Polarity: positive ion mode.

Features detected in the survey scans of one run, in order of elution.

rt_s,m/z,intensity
43,927.809,3.7e1
43,786.808,3.6e1
43,827.814,3.4e1
43,338.920,3.3e1
43,955.808,3.2e1
43,701.787,2.9e1
43,796.822,2.9e1
43,558.847,2.8e1
43,954.812,2.7e1
43,1027.781,2.6e1
43,355.934,2.6e1
43,156.017,2.6e1
43,902.787,2.1e1
43,676.824,2.1e1
43,868.826,9.1e1
43,555.856,5.5e1
43,557.860,5.4e1
43,441.871,5.3e1
43,255.937,5.3e1
43,110.679,5.0e1
43,500.897,4.9e1
43,116.987,4.6e1
43,812.835,4.3e1
43,784.835,4.3e1
43,699.852,3.9e1
43,536.881,3.7e1
43,272.944,3.3e1
43,242.000,3.3e1
43,729.847,3.3e1
43,871.319,3.1e1
43,149.954,3.0e1
43,152.036,3.0e1
43,928.801,3.0e1
43,797.831,2.8e1
43,811.830,2.8e1
43,256.937,2.6e1
43,1041.789,2.6e1
43,940.800,2.2e1
43,308.894,2.1e1
43,367.869,2.0e1
43,650.854,2.0e1
44,726.854,7.1e1
44,100.024,6.0e1
44,298.941,5.5e1
44,105.004,5.4e1
44,123.043,4.8e1
44,263.930,4.6e1
44,697.862,3.8e1
44,243.018,3.7e1
44,985.778,3.1e1
44,759.830,2.8e1
44,130.020,2.8e1
44,1099.778,2.7e1
44,799.820,2.6e1
44,110.262,2.4e1
44,240.947,2.4e1
44,423.951,2.3e1
44,226.899,2.1e1
44,327.897,2.0e1
44,214.915,5.9e1
44,132.998,4.5e1
47,686.656,7.9e1
50,468.725,9.0e1
50,486.697,6.2e1
50,298.989,5.0e1
51,291.130,6.6e1
51,133.059,5.3e1
51,149.063,7.8e1
51,131.052,6.6e1
51,560.174,2.7e1
52,221.025,2.7e1
53,324.111,3.6e1
53,550.191,5.4e1
53,261.030,3.1e1
55,265.014,5.9e1
55,177.063,4.4e1
55,204.085,7.3e1
55,115.038,4.2e1
55,106.049,2.5e1
56,571.230,8.0e1
56,441.095,7.9e1
56,152.056,7.9e1
56,337.084,6.1e1
56,561.206,5.9e1
56,109.027,5.3e1
56,189.037,4.1e1
56,651.236,3.8e1
56,1534.471,3.6e1
56,136.061,8.8e1
56,850.252,8.5e1
56,219.098,8.5e1
56,1032.297,8.1e1
56,514.123,8.1e1
56,690.177,7.6e1
56,1048.287,7.0e1
56,868.259,7.0e1
56,679.202,6.8e1
56,1021.819,5.3e1
56,1750.053,4.9e1
56,713.187,3.4e1
56,451.047,3.4e1
56,1570.977,3.2e1
56,818.274,2.1e1
57,673.173,8.9e1
57,462.177,8.9e1
57,525.654,7.0e1
57,708.214,7.0e1
57,576.090,6.6e1
57,475.168,6.4e1
57,448.165,5.9e1
57,133.059,5.4e1
57,322.081,5.3e1
57,1578.984,5.2e1
57,541.129,4.9e1
57,360.139,2.9e1
57,738.147,9.0e1
57,229.153,7.0e1
57,134.044,7.0e1
57,175.117,4.2e1
57,558.086,3.9e1
57,414.047,2.5e1
57,308.086,2.3e1
58,396.030,5.4e1
58,133.061,5.3e1
58,1545.359,5.0e1
58,799.119,4.9e1
58,499.106,4.8e1
58,1140.237,2.2e1
58,1201.229,8.4e1
58,1543.337,8.1e1
58,1581.304,3.5e1
58,1223.220,2.9e1
58,1216.194,2.4e1
59,843.142,7.0e1
59,623.053,4.9e1
59,241.153,3.7e1
59,261.047,8.2e1
59,585.101,7.2e1
59,1239.193,5.7e1
59,519.001,4.8e1
59,169.012,4.3e1
59,280.942,3.4e1
59,219.027,2.8e1
60,1185.246,4.2e1
60,897.073,3.3e1
60,874.068,3.1e1
60,174.888,3.0e1
60,501.030,6.0e1
60,995.042,3.7e1
60,354.097,3.2e1
60,145.047,3.0e1
61,1241.152,2.3e1
61,724.198,3.9e1
61,1544.354,2.6e1
62,776.115,2.9e1
62,476.159,8.3e1
62,499.114,4.1e1
62,145.050,3.5e1
63,837.126,7.6e1
63,839.126,3.2e1
63,385.084,2.0e1
63,433.014,2.0e1
63,261.040,7.4e1
63,576.089,3.9e1
63,163.061,2.6e1
64,242.992,3.7e1
64,397.034,2.3e1
64,275.990,4.8e1
64,494.009,2.3e1
65,463.056,5.2e1
65,265.011,4.3e1
65,519.001,2.4e1
65,603.086,2.0e1
65,433.020,2.9e1
66,463.067,3.3e1
66,230.989,2.5e1
67,805.165,3.2e1
68,531.053,2.3e1
68,489.183,2.1e1
69,277.033,6.6e1
69,175.120,2.5e1
69,189.041,2.4e1
69,324.008,2.4e1
70,368.004,2.4e1
70,133.058,2.1e1
70,499.099,2.1e1
71,242.991,2.8e1
72,134.043,3.0e1
72,489.191,2.4e1
73,543.123,3.0e1
73,265.015,2.9e1
74,383.071,6.9e1
74,261.041,3.3e1
74,325.040,9.0e1
75,157.010,3.3e1
75,544.076,2.0e1
76,397.033,2.2e1
76,366.105,2.1e1
77,397.042,2.3e1
78,277.101,9.0e1
